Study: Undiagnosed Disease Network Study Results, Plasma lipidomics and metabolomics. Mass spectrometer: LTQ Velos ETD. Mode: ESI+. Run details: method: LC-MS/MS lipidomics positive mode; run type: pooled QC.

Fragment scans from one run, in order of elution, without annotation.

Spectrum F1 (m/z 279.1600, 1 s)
mass | Relative
:-: | :-:
141.0627 | 0.04
145.9603 | 0.06
149.0231 | 1.00
162.9293 | 0.06
163.9507 | 0.06
170.9249 | 0.05
175.0126 | 0.05
252.9276 | 0.20
258.7495 | 0.06
262.1802 | 0.32
272.9049 | 0.05

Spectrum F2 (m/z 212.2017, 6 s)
mass | Relative
:-: | :-:
111.9016 | 0.06
126.9185 | 0.06
139.9313 | 0.33
141.0800 | 0.06
142.0937 | 0.14
153.1022 | 1.00
166.1718 | 0.05
170.1999 | 0.08
176.1778 | 0.08
178.1951 | 0.06
194.1177 | 0.68

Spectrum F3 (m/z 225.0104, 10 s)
mass | Relative
:-: | :-:
97.0269 | 0.43
99.1002 | 0.42
109.1268 | 0.52
111.0995 | 0.46
115.1171 | 1.00
149.1635 | 0.52
154.1488 | 0.60
155.0480 | 0.27
164.9281 | 0.79
167.0503 | 0.96
168.0820 | 0.38
179.2234 | 0.67
181.0578 | 0.39
196.8265 | 0.40

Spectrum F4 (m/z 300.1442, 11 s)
mass | Relative
:-: | :-:
142.1842 | 0.07
149.0164 | 0.07
166.0431 | 0.04
211.0692 | 0.04
216.0487 | 0.04
227.1737 | 0.13
229.1025 | 0.08
240.0300 | 0.13
241.1425 | 0.25
242.1309 | 0.18
243.2673 | 0.09
254.0981 | 0.10
259.1551 | 0.22
263.9728 | 0.07
282.1987 | 1.00
283.1772 | 1.00

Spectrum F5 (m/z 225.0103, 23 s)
mass | Relative
:-: | :-:
60.0849 | 0.04
86.0764 | 0.05
97.1198 | 0.09
109.1216 | 0.09
139.1305 | 0.05
142.1556 | 0.08
165.1971 | 0.20
166.1703 | 0.24
167.1013 | 0.41
179.1971 | 0.10
183.2216 | 0.21
207.1647 | 1.00
208.0001 | 0.22

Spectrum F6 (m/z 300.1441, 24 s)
mass | Relative
:-: | :-:
109.0956 | 0.08
149.0838 | 0.05
155.0957 | 0.06
156.1536 | 0.06
159.1460 | 0.05
168.1087 | 0.15
171.8674 | 0.08
184.9617 | 0.12
212.0889 | 0.10
225.2555 | 0.11
227.2381 | 0.06
236.1816 | 0.06
240.8968 | 0.21
256.0709 | 0.31
258.9481 | 0.17
264.3162 | 0.08
282.2478 | 0.90
283.1573 | 1.00
286.2366 | 0.06

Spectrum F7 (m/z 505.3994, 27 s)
mass | Relative
:-: | :-:
223.0872 | 0.07
244.1565 | 0.06
277.1021 | 0.13
329.9688 | 0.05
357.1497 | 0.05
373.2607 | 0.16
381.2469 | 0.11
385.4348 | 0.23
393.0945 | 0.09
409.2299 | 0.16
411.1651 | 0.07
417.0107 | 0.04
420.7993 | 0.20
423.0384 | 0.31
429.0674 | 0.05
433.1516 | 0.08
433.9105 | 0.09
441.2321 | 0.18
445.0098 | 0.49
446.2047 | 0.31
447.2062 | 1.00
447.9668 | 0.11
461.0089 | 0.43
465.1647 | 0.14
478.9917 | 0.12
484.0674 | 0.14
487.3051 | 0.65
488.3284 | 0.68
497.0421 | 0.18

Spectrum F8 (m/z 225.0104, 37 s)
mass | Relative
:-: | :-:
59.0376 | 0.11
97.0707 | 0.06
130.9835 | 0.03
137.1478 | 0.07
140.1272 | 0.05
151.1887 | 0.05
165.0520 | 0.09
166.9547 | 0.20
178.8514 | 0.12
183.1213 | 0.04
185.1480 | 0.07
207.1228 | 1.00
208.1447 | 0.26

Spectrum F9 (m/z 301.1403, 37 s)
mass | Relative
:-: | :-:
123.9819 | 0.01
128.9535 | 0.03
157.0243 | 0.01
169.1430 | 0.01
184.8869 | 0.01
195.0134 | 0.01
204.9395 | 0.02
218.8635 | 0.04
240.2318 | 0.03
287.1413 | 0.01
301.1434 | 1.00

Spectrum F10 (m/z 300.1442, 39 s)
mass | Relative
:-: | :-:
142.9290 | 0.10
169.9719 | 0.07
174.1313 | 0.09
191.2321 | 0.09
219.2261 | 0.05
238.2348 | 0.07
241.9561 | 0.10
254.2851 | 0.05
256.1685 | 0.04
258.2367 | 0.11
258.9411 | 0.06
276.9514 | 0.22
283.2866 | 1.00

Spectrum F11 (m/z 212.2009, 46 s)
mass | Relative
:-: | :-:
85.0983 | 0.08
86.1164 | 0.93
127.1113 | 0.07
141.1512 | 0.47
153.1152 | 1.00
194.1584 | 0.44
195.1669 | 0.10

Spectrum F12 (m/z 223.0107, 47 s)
mass | Relative
:-: | :-:
63.0646 | 0.04
81.0275 | 0.07
115.0074 | 0.05
127.1615 | 0.09
134.9088 | 0.06
141.0516 | 0.15
147.1808 | 0.33
148.8135 | 0.12
153.1367 | 0.04
161.1427 | 0.06
164.8466 | 0.33
187.2419 | 0.05
194.1298 | 0.08
205.1864 | 1.00
207.1960 | 0.16

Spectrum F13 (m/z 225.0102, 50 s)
mass | Relative
:-: | :-:
113.0802 | 0.08
114.0861 | 0.10
143.1497 | 0.05
147.1751 | 0.05
152.8475 | 0.09
154.1960 | 0.07
155.0227 | 0.04
161.1072 | 0.03
165.1918 | 0.37
166.9530 | 0.20
195.1674 | 0.04
197.0131 | 0.06
207.1429 | 1.00

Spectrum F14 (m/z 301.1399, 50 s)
mass | Relative
:-: | :-:
109.0999 | 0.01
128.9528 | 0.02
137.1783 | 0.01
184.8874 | 0.01
204.9415 | 0.02
218.8647 | 0.04
240.2318 | 0.03
301.1431 | 1.00

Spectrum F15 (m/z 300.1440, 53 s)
mass | Relative
:-: | :-:
143.0186 | 0.03
146.1581 | 0.05
172.2136 | 0.04
199.0693 | 0.04
215.2417 | 0.06
240.2182 | 0.06
241.2585 | 0.21
242.1768 | 0.18
247.2440 | 0.10
256.1866 | 0.05
258.7387 | 0.33
282.2084 | 0.27
283.2264 | 1.00

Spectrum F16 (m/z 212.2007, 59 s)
mass | Relative
:-: | :-:
123.0667 | 0.11
137.0080 | 0.05
140.1555 | 0.14
153.1394 | 1.00
154.1131 | 0.29
155.0477 | 0.06
170.2018 | 0.10
194.1543 | 0.68

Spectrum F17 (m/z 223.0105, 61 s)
mass | Relative
:-: | :-:
81.0723 | 0.06
99.1154 | 0.05
111.0626 | 0.04
134.9586 | 0.02
138.1559 | 0.02
147.0289 | 0.02
161.0392 | 0.04
164.1902 | 0.07
165.1100 | 0.18
167.1664 | 0.06
179.1379 | 0.03
191.1287 | 0.04
195.1334 | 0.07
205.1561 | 1.00

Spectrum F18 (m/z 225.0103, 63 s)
mass | Relative
:-: | :-:
54.9680 | 0.03
83.1087 | 0.05
124.1626 | 0.04
125.1174 | 0.04
137.1556 | 0.03
143.0357 | 0.10
161.1842 | 0.04
166.0984 | 0.13
167.0427 | 0.14
183.2209 | 0.06
188.8955 | 0.04
197.1924 | 0.09
207.1352 | 1.00
208.1431 | 0.25

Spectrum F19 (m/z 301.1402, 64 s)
mass | Relative
:-: | :-:
128.9541 | 0.04
178.8686 | 0.01
184.8908 | 0.01
204.9391 | 0.02
218.8651 | 0.03
240.2328 | 0.03
262.8658 | 0.01
301.1428 | 1.00

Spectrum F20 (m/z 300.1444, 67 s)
mass | Relative
:-: | :-:
146.1552 | 0.04
185.0471 | 0.15
196.2370 | 0.08
228.1153 | 0.06
240.0757 | 0.10
241.0197 | 0.11
244.0511 | 0.06
252.2724 | 0.03
254.1001 | 0.04
258.1079 | 0.06
259.7525 | 0.03
266.2768 | 0.12
275.8453 | 0.06
282.1044 | 0.56
283.1543 | 1.00
283.7797 | 0.05
290.8440 | 0.12

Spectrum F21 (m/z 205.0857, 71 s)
mass | Relative
:-: | :-:
119.9463 | 0.12
122.0809 | 0.13
145.0767 | 0.25
149.0510 | 1.00
161.0771 | 0.15
163.8328 | 0.12
173.0803 | 0.05

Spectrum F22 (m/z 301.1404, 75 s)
mass | Relative
:-: | :-:
128.9532 | 0.04
188.1958 | 0.01
204.9398 | 0.02
240.2319 | 0.04
301.1429 | 1.00

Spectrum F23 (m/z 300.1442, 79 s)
mass | Relative
:-: | :-:
152.9677 | 0.04
179.0343 | 0.05
180.0027 | 0.04
186.1078 | 0.05
212.1850 | 0.07
213.2137 | 0.02
224.1061 | 0.06
230.2844 | 0.03
237.2195 | 0.04
240.2592 | 0.05
241.0121 | 0.31
242.1928 | 0.08
243.2036 | 0.03
257.8818 | 0.08
259.1238 | 0.06
282.1563 | 0.30
283.2070 | 1.00
283.8899 | 0.04
287.8734 | 0.05

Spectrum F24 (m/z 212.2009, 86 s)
mass | Relative
:-: | :-:
112.0927 | 0.08
113.0833 | 0.08
123.1087 | 0.09
133.0924 | 0.09
138.1811 | 0.08
141.1583 | 0.28
152.0885 | 0.35
153.1727 | 1.00
168.1596 | 0.05
185.1083 | 0.09
195.0978 | 0.22

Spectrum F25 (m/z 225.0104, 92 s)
mass | Relative
:-: | :-:
86.0901 | 0.10
96.9504 | 0.14
123.1016 | 0.37
151.9964 | 0.20
161.1814 | 0.23
166.0109 | 0.09
166.8901 | 0.34
168.1784 | 0.13
197.1025 | 0.25
207.1415 | 1.00
208.0752 | 0.24

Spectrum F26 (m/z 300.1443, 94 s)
mass | Relative
:-: | :-:
180.1529 | 0.04
194.1091 | 0.08
212.2483 | 0.05
214.9574 | 0.05
224.0799 | 0.03
238.1163 | 0.07
241.1435 | 0.15
245.1616 | 0.08
256.1127 | 0.10
256.7393 | 0.05
258.8526 | 0.20
273.8419 | 0.05
282.2607 | 0.43
283.2062 | 1.00

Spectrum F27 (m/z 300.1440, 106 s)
mass | Relative
:-: | :-:
81.0814 | 0.05
128.9876 | 0.04
149.0735 | 0.07
169.1247 | 0.05
189.0591 | 0.07
199.1634 | 0.08
213.1633 | 0.04
215.1862 | 0.10
218.9007 | 0.03
240.2343 | 0.06
241.0506 | 0.17
242.2634 | 0.17
242.9811 | 0.04
255.9975 | 0.09
257.1093 | 0.04
257.9859 | 0.08
263.0115 | 0.04
264.2103 | 0.10
265.1783 | 0.05
275.1946 | 0.05
276.9582 | 0.06
282.3497 | 0.44
283.2296 | 1.00

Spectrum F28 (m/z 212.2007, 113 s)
mass | Relative
:-: | :-:
117.9983 | 0.13
124.0907 | 0.21
127.1662 | 1.00
135.1756 | 0.38
136.1123 | 0.24
140.1781 | 0.18
141.1622 | 0.24
154.9250 | 0.16
170.1578 | 0.33
176.2205 | 0.21
179.1951 | 0.19
184.2139 | 0.30
194.1460 | 0.60
195.1877 | 0.11

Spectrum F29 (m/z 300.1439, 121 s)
mass | Relative
:-: | :-:
113.1145 | 0.06
208.0790 | 0.12
229.2694 | 0.04
240.0982 | 0.15
241.1707 | 0.23
242.2009 | 0.06
242.9547 | 0.15
257.1153 | 0.07
257.9987 | 0.03
258.9817 | 0.23
277.3180 | 0.07
282.1186 | 0.50
283.1378 | 1.00

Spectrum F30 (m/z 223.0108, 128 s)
mass | Relative
:-: | :-:
85.1223 | 0.17
105.1377 | 0.15
125.0975 | 0.10
126.8901 | 0.06
147.0344 | 0.06
149.8102 | 0.17
161.2014 | 0.04
165.0562 | 0.69
179.1302 | 0.31
194.0890 | 0.10
205.1963 | 1.00
207.0552 | 0.10
208.9803 | 0.06

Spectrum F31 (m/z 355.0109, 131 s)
mass | Relative
:-: | :-:
110.0735 | 0.13
134.0679 | 0.10
136.9438 | 0.06
165.0150 | 0.23
168.8157 | 0.10
198.9350 | 0.18
215.2265 | 0.21
216.2015 | 0.08
220.2458 | 0.07
225.0413 | 0.12
229.2413 | 0.67
240.0097 | 0.04
255.2494 | 0.35
256.9269 | 0.21
266.9882 | 0.19
269.8607 | 0.07
280.9615 | 0.06
282.1006 | 0.05
284.9958 | 0.09
293.1348 | 0.25
294.3195 | 0.08
294.9405 | 0.76
295.9902 | 0.08
297.0268 | 0.34
298.1177 | 0.10
305.1653 | 0.06
307.2738 | 0.09
309.1191 | 0.89
310.1452 | 0.09
311.0338 | 0.48
313.0022 | 0.29
315.0268 | 0.07
319.1996 | 0.15
337.1115 | 1.00
338.3735 | 0.21
347.2527 | 0.16

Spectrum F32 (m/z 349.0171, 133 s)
mass | Relative
:-: | :-:
95.9459 | 0.02
104.0267 | 0.03
133.8321 | 0.03
164.9202 | 0.03
165.9749 | 0.02
171.0425 | 0.06
199.0494 | 0.08
207.9709 | 0.03
215.0323 | 0.43
231.1127 | 0.07
233.0431 | 0.31
246.0146 | 0.04
259.0217 | 0.21
261.0377 | 0.63
303.0211 | 0.03
305.0274 | 0.91
349.0175 | 1.00

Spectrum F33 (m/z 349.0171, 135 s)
mass | Relative
:-: | :-:
96.9958 | 0.03
151.1921 | 0.07
157.1212 | 0.03
161.0896 | 0.08
167.0078 | 0.03
187.0732 | 0.06
188.2395 | 0.08
195.2074 | 0.08
209.1856 | 0.06
228.1378 | 0.04
231.0912 | 0.41
261.0430 | 0.21
262.9521 | 0.09
269.0729 | 0.06
290.1447 | 0.24
291.1577 | 0.09
293.0489 | 0.09
301.1698 | 0.12
303.2974 | 0.15
305.0466 | 1.00
305.9503 | 0.04
313.7375 | 0.06
315.2188 | 0.04
316.2025 | 0.11
317.1904 | 0.10
321.2234 | 0.13
331.1901 | 0.74
332.0902 | 0.07
340.2557 | 0.19

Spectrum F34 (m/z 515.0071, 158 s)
mass | Relative
:-: | :-:
104.9920 | 0.28
186.9952 | 1.00
268.9981 | 0.49

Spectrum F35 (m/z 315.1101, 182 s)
mass | Relative
:-: | :-:
86.1142 | 0.02
135.1183 | 0.03
153.1573 | 0.11
255.1534 | 1.00
256.1854 | 0.29
257.1680 | 0.02
283.1342 | 0.03
297.2373 | 0.10
298.2041 | 0.03

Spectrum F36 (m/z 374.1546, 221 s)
mass | Relative
:-: | :-:
148.0506 | 0.02
176.0817 | 0.52
177.0854 | 0.11
374.1556 | 1.00

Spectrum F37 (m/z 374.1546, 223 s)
mass | Relative
:-: | :-:
85.0152 | 0.02
148.0852 | 0.10
149.0868 | 0.03
176.0391 | 1.00
177.0244 | 0.21
239.0175 | 0.04
314.1336 | 0.04
356.0995 | 0.14
357.2202 | 0.05

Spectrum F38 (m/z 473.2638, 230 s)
mass | Relative
:-: | :-:
149.1383 | 0.03
155.1293 | 0.02
199.0691 | 0.03
228.2488 | 0.02
258.9891 | 0.04
259.9279 | 0.02
295.2532 | 0.02
316.9279 | 0.02
329.3611 | 0.04
351.8671 | 0.04
353.1559 | 0.04
357.3236 | 0.02
361.2102 | 0.06
365.2317 | 0.05
371.2331 | 0.05
373.4434 | 0.03
386.8190 | 0.04
388.0552 | 0.07
393.2422 | 0.03
397.3175 | 0.03
399.2355 | 0.08
403.3709 | 0.04
413.1423 | 0.23
414.5110 | 0.24
417.2455 | 1.00
427.2991 | 0.02
429.0871 | 0.09
431.2418 | 0.02
433.9638 | 0.02
437.3100 | 0.32
443.5336 | 0.06
445.4272 | 0.04
452.8298 | 0.03
455.3395 | 0.82
456.3372 | 0.05
465.1645 | 0.11

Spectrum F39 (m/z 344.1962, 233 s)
mass | Relative
:-: | :-:
93.9534 | 0.09
102.0905 | 0.15
128.9535 | 0.38
145.1192 | 0.09
155.8298 | 0.09
172.9659 | 0.09
182.1162 | 0.10
196.9968 | 0.09
236.8977 | 0.23
283.0380 | 0.10
284.1918 | 0.15
285.2068 | 1.00
301.6902 | 0.12
305.9633 | 0.12
318.9016 | 0.39
324.6804 | 0.09

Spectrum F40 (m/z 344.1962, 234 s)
mass | Relative
:-: | :-:
124.1086 | 0.03
144.1394 | 0.04
175.0784 | 0.06
179.0369 | 0.03
183.2264 | 0.06
200.1988 | 0.04
219.0608 | 0.02
262.9676 | 0.03
285.2688 | 1.00
286.2105 | 0.14
287.3000 | 0.08
300.0912 | 0.02
305.0172 | 0.04
326.2386 | 0.26
327.2502 | 0.83
